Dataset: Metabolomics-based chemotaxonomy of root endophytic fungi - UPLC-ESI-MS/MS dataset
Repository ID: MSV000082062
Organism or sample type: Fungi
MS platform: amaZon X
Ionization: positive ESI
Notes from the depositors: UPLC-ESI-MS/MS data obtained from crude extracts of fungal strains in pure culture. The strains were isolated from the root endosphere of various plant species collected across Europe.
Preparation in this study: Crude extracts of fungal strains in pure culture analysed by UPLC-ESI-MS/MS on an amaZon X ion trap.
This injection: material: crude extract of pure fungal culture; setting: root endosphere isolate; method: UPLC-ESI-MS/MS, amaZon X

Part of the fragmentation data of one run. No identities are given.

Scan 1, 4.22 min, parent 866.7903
strong (>30%): 848.438 720.364 721.351 412.136 849.404 850.436 722.381
medium (5-30%): 851.456 848.628 720.542 721.565 413.088 849.634 866.792

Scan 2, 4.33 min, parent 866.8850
strong (>30%): 704.391 720.371 721.373 396.107 705.360 397.128
medium (5-30%): 722.341 706.377 705.523 396.259 397.329 722.552 704.613 705.749

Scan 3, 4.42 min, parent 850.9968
strong (>30%): 704.360 705.383 706.361 396.106
medium (5-30%): 704.546 397.157 705.593 706.568 396.349 378.189
weak (<5%): 559.211

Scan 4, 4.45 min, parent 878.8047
strong (>30%): 732.430 733.379 408.085 716.304 848.311 716.505 717.241
medium (5-30%): 718.283 717.453 735.339 424.027 409.110 619.178 734.409

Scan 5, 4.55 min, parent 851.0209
strong (>30%): 704.427 705.414
medium (5-30%): 706.409 707.460 397.096 396.234 398.178 849.272 705.628 804.303 681.928 540.397 333.897 559.294

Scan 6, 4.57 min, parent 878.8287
strong (>30%): 733.296 862.438 732.270 832.022 787.272 864.224 831.647 717.357 424.000 408.928 717.149 408.026 734.483 700.460

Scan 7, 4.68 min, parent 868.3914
strong (>30%): 722.384 723.381 866.497 414.114
medium (5-30%): 850.488 378.127 724.358 415.103 722.601 851.528 723.545 379.129 396.171
weak (<5%): 852.477

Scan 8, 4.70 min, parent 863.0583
strong (>30%): 718.323 410.098
medium (5-30%): 719.319 717.364 846.480 704.308 704.087 408.049 832.453 552.116 719.478 557.116 848.398 847.460

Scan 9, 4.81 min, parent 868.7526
strong (>30%): 724.332 706.373 722.356 725.392 722.552 850.506 723.391 380.126 724.556 707.298 851.453 707.492
medium (5-30%): 416.153 706.611

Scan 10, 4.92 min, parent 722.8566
strong (>30%): 560.276 398.165 561.268
medium (5-30%): 399.118 560.486 380.130 704.424 562.214
weak (<5%): 400.189

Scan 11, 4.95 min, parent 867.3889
strong (>30%): 722.420 706.428 398.177 707.377 723.381
medium (5-30%): 399.146 722.617 706.636 724.354 380.158 707.590 723.601 560.298
weak (<5%): 708.385

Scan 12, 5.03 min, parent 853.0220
strong (>30%): 706.414 707.393
medium (5-30%): 398.145 708.379 399.139 706.585 707.559
weak (<5%): 380.194 851.461 709.365

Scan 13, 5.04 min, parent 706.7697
strong (>30%): 560.276 398.149 561.294
medium (5-30%): 399.171 380.088 562.296

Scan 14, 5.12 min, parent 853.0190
strong (>30%): 706.411 707.396 398.156
medium (5-30%): 708.378 399.143 706.614 707.579

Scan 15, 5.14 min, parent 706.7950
strong (>30%): 560.260 398.173 561.308
medium (5-30%): 399.083 560.470 380.191 562.286 399.276

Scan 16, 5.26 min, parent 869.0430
strong (>30%): 722.390 706.420 398.121 723.457 399.234
medium (5-30%): 707.408 867.480 850.397 708.458 724.591 669.116 706.714 724.399 794.492

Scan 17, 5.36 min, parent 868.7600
strong (>30%): 398.200 706.358 722.456 850.513 723.464 721.296
medium (5-30%): 721.522 836.521 724.259 395.959 498.178 849.428 706.544 754.742

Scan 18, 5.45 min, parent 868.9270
strong (>30%): 850.472 836.446 837.436 851.405
medium (5-30%): 852.471 722.387 838.471 851.658 723.383 706.240 414.171 707.371 380.096 398.149

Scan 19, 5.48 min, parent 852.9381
strong (>30%): 706.365 707.368 708.389
medium (5-30%): 398.148 706.576 707.542 560.148 793.237 399.150 705.586 690.461 554.991
weak (<5%): 837.428

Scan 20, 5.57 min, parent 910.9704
strong (>30%): 764.407 748.409 765.448 749.391 851.436 850.479 750.463 852.404
medium (5-30%): 766.468 764.559 399.171 880.344 849.398 751.054

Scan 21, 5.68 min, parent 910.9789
strong (>30%): 764.335 748.708 851.500 892.241 565.004 848.009 749.504 880.397 788.928 705.303 750.398 748.280 853.679 893.201

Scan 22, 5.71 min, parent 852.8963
strong (>30%): 706.336 707.278 707.529
medium (5-30%): 708.416 706.524 807.119 678.053 398.236 399.186 706.652 524.834 738.397 835.397 763.897

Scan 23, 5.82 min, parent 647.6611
strong (>30%): 603.168 629.296 604.154
medium (5-30%): 603.326 557.321 630.302 539.959 525.991 500.154 472.023 585.115 601.352 590.335 500.338

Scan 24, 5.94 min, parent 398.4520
strong (>30%): 384.179 156.962 252.900 171.928 378.022 186.084 382.046 170.991 119.053 159.210 144.936
medium (5-30%): 327.022 197.078 152.054

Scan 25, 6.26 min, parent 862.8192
strong (>30%): 408.050 716.257 717.286 409.075
medium (5-30%): 363.960 843.872 408.336 390.094 843.147 700.332 813.897 718.272 789.273 743.364

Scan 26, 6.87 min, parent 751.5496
strong (>30%): 339.992 357.988
medium (5-30%): 376.037 733.168 341.024 358.987 376.913 376.435 732.786
weak (<5%): 377.969 377.170

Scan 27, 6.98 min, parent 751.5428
strong (>30%): 357.974 340.019
medium (5-30%): 358.971 292.012 375.945 341.005 330.125 376.401 715.221 733.180 358.343
weak (<5%): 378.180

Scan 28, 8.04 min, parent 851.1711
strong (>30%): 436.971 771.164
medium (5-30%): 772.115 519.055 716.056 770.225 706.417 437.992 769.663 521.994 778.335 833.053 636.115 765.115

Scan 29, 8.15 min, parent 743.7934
strong (>30%): 713.294 569.164 714.316 539.139
medium (5-30%): 683.325 570.075 394.851 551.191 725.299 541.023 695.273 567.157 362.883 553.096

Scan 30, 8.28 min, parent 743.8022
strong (>30%): 713.396 714.266 539.094 569.089 725.319 570.130
medium (5-30%): 552.089 490.982 683.369 540.129 541.028 551.099 374.890 696.231

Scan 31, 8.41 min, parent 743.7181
strong (>30%): 663.211 713.327 662.192 569.147 725.270 539.044 714.194
medium (5-30%): 540.079 570.180 714.381 541.119 665.071 551.049 456.897

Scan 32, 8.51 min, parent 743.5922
strong (>30%): 713.329 539.047 330.147 714.291 461.866 535.022 684.296 600.553 698.215 570.097 724.357 547.933
medium (5-30%): 683.253 512.996

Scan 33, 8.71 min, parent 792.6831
strong (>30%): 728.290 729.259
medium (5-30%): 730.291

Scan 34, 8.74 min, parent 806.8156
strong (>30%): 742.302 743.294
medium (5-30%): 744.320

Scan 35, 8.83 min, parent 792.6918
strong (>30%): 728.261
medium (5-30%): 730.246 729.420 704.185 420.978 404.928 492.678 694.741 455.022 394.803 711.303 772.130 733.209 731.991

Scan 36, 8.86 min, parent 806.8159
strong (>30%): 742.281
medium (5-30%): 401.772 787.179 777.024 743.361 482.988 420.773 762.158 491.022 735.179 662.835 744.227 551.960 771.991

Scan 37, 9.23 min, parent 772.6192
strong (>30%): 743.220 742.255 609.094
medium (5-30%): 713.272 610.091 744.224 412.930 413.936 598.114 754.232 414.957 725.215 755.244 757.223

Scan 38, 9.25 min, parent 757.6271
strong (>30%): 727.357 697.175 397.887 507.131 728.282 523.142 382.027
medium (5-30%): 435.059 739.370 692.663 399.084 418.937 722.411 333.117

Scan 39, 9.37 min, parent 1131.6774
strong (>30%): 772.272 773.207 742.262
medium (5-30%): 743.262 609.091 610.088 412.971 770.413 771.402
weak (<5%): 754.291 598.139

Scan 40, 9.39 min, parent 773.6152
strong (>30%): 742.225 743.249 610.087 609.053
medium (5-30%): 415.942 744.262 713.248 745.298 412.925 414.928 714.239 725.212 712.255 413.935

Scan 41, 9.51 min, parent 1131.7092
strong (>30%): 772.248 773.204 742.256
medium (5-30%): 609.118 743.236 610.119 771.334 770.336
weak (<5%): 772.698 596.091 412.892 580.098 754.227

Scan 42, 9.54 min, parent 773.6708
strong (>30%): 742.249 743.271
medium (5-30%): 609.045 744.234 610.095 415.946 713.253 412.933 745.172 592.057 724.233 611.032 755.242 598.011

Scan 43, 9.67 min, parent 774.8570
strong (>30%): 743.185 415.871 413.846 713.285 726.124 610.136 609.149 744.082 758.423 572.056 555.022
medium (5-30%): 530.897 592.148 649.085

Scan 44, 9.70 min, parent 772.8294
strong (>30%): 743.146 742.249 609.028 771.260 607.040 610.185 698.305 412.794 570.975
medium (5-30%): 597.984 555.218 753.437 610.340 689.141

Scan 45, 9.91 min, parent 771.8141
strong (>30%): 685.266 742.192 686.331 507.088 609.045
medium (5-30%): 463.068 754.415 752.392 523.082 464.055 755.508 753.511 243.003 609.983

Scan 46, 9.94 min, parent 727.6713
strong (>30%): 641.194 463.031
medium (5-30%): 601.149 641.347 643.278 642.197 709.355 391.013 655.293 374.987 711.115 508.089 464.132 435.176

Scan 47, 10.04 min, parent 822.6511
strong (>30%): 764.282 661.231 765.272
medium (5-30%): 400.019 662.255 645.240 561.125 383.933 741.378 604.171 736.412 646.181 663.275 545.114

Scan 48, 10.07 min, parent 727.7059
strong (>30%): 641.121 290.085 426.772 329.115 313.116 421.178 666.022 390.772 633.241 479.054 435.021 551.086
medium (5-30%): 709.116 330.866

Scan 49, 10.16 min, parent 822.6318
strong (>30%): 661.217 383.960 561.175 544.989 740.297 773.241
medium (5-30%): 790.147 563.260 741.147 546.097 764.293 742.210 573.459 633.194

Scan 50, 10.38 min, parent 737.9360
strong (>30%): 718.344 720.093 719.172 449.149 648.835 709.584 237.084 719.344 424.116 721.204 583.553 447.105 640.397 634.459

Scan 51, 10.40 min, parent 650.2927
strong (>30%): 235.925 632.192 361.084 592.367 631.336 403.928 427.772 476.837 631.109 533.210 385.043 295.896 377.803
medium (5-30%): 385.803

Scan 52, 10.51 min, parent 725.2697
strong (>30%): 435.073 695.361 453.078 436.075
medium (5-30%): 405.119 423.132 677.129 707.272 696.343 454.167 696.120 424.109 452.724 677.511

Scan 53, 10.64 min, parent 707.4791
strong (>30%): 707.471 525.183
medium (5-30%): 526.101 435.105 663.390 451.075 527.069
weak (<5%): 317.127 584.397 506.053 434.054 605.647 419.014 452.115

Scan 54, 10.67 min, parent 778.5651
strong (>30%): 617.206 517.133 631.183 545.014 618.134 660.294
medium (5-30%): 355.895 676.804 707.064 597.479 530.990 383.956 751.490 706.252

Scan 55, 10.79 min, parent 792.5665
strong (>30%): 631.207 559.108 531.132 645.199 384.001 632.192 370.019
medium (5-30%): 560.106 532.100 545.138 646.210 385.004 265.983 297.982

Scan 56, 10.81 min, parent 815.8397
strong (>30%): 770.306 771.276
medium (5-30%): 784.332 243.984 261.991 742.281 785.320 527.098 480.967 743.314 736.339
weak (<5%): 482.052

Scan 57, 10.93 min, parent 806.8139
strong (>30%): 645.248 383.974 646.196 545.135
medium (5-30%): 384.978 546.143 265.960 647.190 402.064
weak (<5%): 386.055

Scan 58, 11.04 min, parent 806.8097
strong (>30%): 645.270 384.000 646.235 545.156
medium (5-30%): 385.024 546.135 266.009 647.204 402.016

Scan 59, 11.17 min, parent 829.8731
strong (>30%): 784.373 785.262
medium (5-30%): 262.006 244.037 541.096 786.304 542.111
weak (<5%): 523.151

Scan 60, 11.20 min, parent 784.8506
strong (>30%): 261.977 243.989
medium (5-30%): 541.077 523.084 361.938 756.314 263.006 244.986 494.959 524.056 362.955 766.356 440.972
weak (<5%): 623.113

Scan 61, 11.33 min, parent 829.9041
strong (>30%): 784.344 785.278
medium (5-30%): 261.981 244.045 541.031 786.265 750.391 751.343
weak (<5%): 262.972 523.106

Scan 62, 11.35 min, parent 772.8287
strong (>30%): 611.267 384.005 645.229 350.039 612.250
medium (5-30%): 511.113 646.212 545.141 385.000 265.983 512.119 613.265 546.163 351.033

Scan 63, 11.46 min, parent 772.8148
strong (>30%): 611.214 383.958 645.222 612.231
medium (5-30%): 511.072 349.983 545.135 646.167 385.008 265.930 613.173 401.963 351.048 512.180

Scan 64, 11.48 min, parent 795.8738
strong (>30%): 750.320 751.440
medium (5-30%): 243.986 752.401 261.921 541.060 489.119 749.667 244.988 772.408 769.592 722.256
weak (<5%): 228.014 460.697

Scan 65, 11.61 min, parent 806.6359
strong (>30%): 645.226 384.009 646.215 545.085
medium (5-30%): 725.232 384.961 726.396 695.411 647.188 546.133 695.173 474.974 725.544 677.897

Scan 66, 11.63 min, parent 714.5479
strong (>30%): 696.379 640.344 697.374
medium (5-30%): 641.410 694.461 695.418 440.136 694.080 695.034 439.014 622.206 422.128
weak (<5%): 693.515 623.281

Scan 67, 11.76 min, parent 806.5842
strong (>30%): 645.202 384.001 646.258 545.137
medium (5-30%): 265.950 725.499 384.980 647.278 546.114 696.291 725.209 790.468
weak (<5%): 402.045 659.331

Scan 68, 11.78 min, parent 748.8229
strong (>30%): 570.424 509.994 709.304
medium (5-30%): 511.021 588.426 675.268 732.462 591.580 321.325 462.037 729.632 491.153 436.246 700.385

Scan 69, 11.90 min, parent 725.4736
strong (>30%): 435.097 453.090
medium (5-30%): 436.094 707.454 417.166 454.139 405.116 423.129 689.381 695.333 708.496 418.164
weak (<5%): 277.104 251.075

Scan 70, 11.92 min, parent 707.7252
strong (>30%): 435.074 689.357 417.110
medium (5-30%): 453.101 436.080 405.071 690.496 399.150 418.135 295.089 377.087 631.363 400.147 688.490

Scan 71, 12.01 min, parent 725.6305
strong (>30%): 435.135 453.134
medium (5-30%): 436.116 454.130 417.131 707.532 707.234 405.162 695.250 423.131 708.459 418.171 689.551
weak (<5%): 406.127

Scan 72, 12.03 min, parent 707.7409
strong (>30%): 689.397 435.098 417.078
medium (5-30%): 436.086 690.392 399.139 418.112 453.141 405.132 688.548 377.081 690.121 295.063 671.456

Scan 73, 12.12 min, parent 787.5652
strong (>30%): 435.127 707.362
medium (5-30%): 453.122 436.126 708.363 409.162 689.501 690.428 417.126 689.179 250.999 393.080 706.263 454.096

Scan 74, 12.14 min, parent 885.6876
strong (>30%): 435.077 725.374 806.980 689.498
medium (5-30%): 453.018 690.475 806.656 807.298 806.022 724.958 707.153 436.101 882.679 707.439

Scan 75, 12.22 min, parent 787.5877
strong (>30%): 435.127 707.354
medium (5-30%): 453.111 708.358 436.098 689.354 409.125 417.170 688.822 277.070 671.405 405.103 393.135
weak (<5%): 690.378

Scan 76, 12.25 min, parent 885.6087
strong (>30%): 807.167 435.117 725.303 806.735 707.401 436.157 453.087 690.473 689.481
medium (5-30%): 725.512 726.183 416.955 418.097 708.351

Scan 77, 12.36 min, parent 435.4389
strong (>30%): 251.090 277.012 417.141 406.066 405.103 235.077 262.986
medium (5-30%): 365.018 393.020 398.940 362.984 170.959 275.073 407.271

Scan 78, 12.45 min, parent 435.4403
strong (>30%): 405.088 417.168 393.102 277.074 142.991 263.991 417.994 278.082 343.094
medium (5-30%): 406.183 304.966 365.047 399.103 198.021

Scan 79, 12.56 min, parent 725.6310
strong (>30%): 435.091 453.119
medium (5-30%): 707.116 454.100 436.066 423.132 695.339 689.462 707.540 393.069 417.143
weak (<5%): 424.081 406.096 405.135

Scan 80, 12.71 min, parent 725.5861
strong (>30%): 435.057 436.075 453.048
medium (5-30%): 454.095 423.129 417.052 695.016 707.013 707.349 706.765 706.454 418.229 708.224 391.050

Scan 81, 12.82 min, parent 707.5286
strong (>30%): 435.126 705.453 689.316 690.341
medium (5-30%): 688.587 417.114 423.134 551.107 653.393 693.317 418.112 689.964 562.937 689.488

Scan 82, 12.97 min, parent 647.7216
strong (>30%): 441.064 384.967 328.978 591.193
medium (5-30%): 290.946 386.043 535.254 346.979 591.376 592.202 350.241 559.147 566.092 344.803

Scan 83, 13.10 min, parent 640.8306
strong (>30%): 283.116 284.096
medium (5-30%): 623.536 311.105 481.116 597.129 620.321
weak (<5%): 358.209 621.401

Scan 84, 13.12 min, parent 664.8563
strong (>30%): 380.182 309.099
medium (5-30%): 283.145 381.128 609.554 608.306 648.557 607.292 551.260 534.149 511.241 222.897 518.116 221.959

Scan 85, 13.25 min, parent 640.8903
strong (>30%): 623.469 574.424 573.155 281.241 624.505 607.584
medium (5-30%): 283.138 282.933 252.240 557.427 573.293 475.178 255.116 572.084

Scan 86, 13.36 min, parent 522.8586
strong (>30%): 270.164 298.193
medium (5-30%): 299.240 271.292 506.522 268.155 296.127

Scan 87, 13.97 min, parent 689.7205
strong (>30%): 433.994 607.123 672.272 600.241 312.960 607.327 603.147 623.616
medium (5-30%): 608.459 509.366 614.241 436.209 404.961 552.207

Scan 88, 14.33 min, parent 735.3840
strong (>30%): 653.335 501.182 519.215 654.333
medium (5-30%): 502.162 385.063 520.216 654.010 517.223 655.356 518.273 652.540 521.068
weak (<5%): 386.081

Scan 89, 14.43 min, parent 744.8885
strong (>30%): 663.397 664.405
medium (5-30%): 665.368 607.249 608.266

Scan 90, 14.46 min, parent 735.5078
strong (>30%): 654.274 655.353 636.084 255.085 717.366 674.522 569.127 733.585 415.022 502.147 672.303
medium (5-30%): 386.053 519.027 455.146

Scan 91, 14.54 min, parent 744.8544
strong (>30%): 663.377 664.388
medium (5-30%): 665.382 607.327
weak (<5%): 608.395
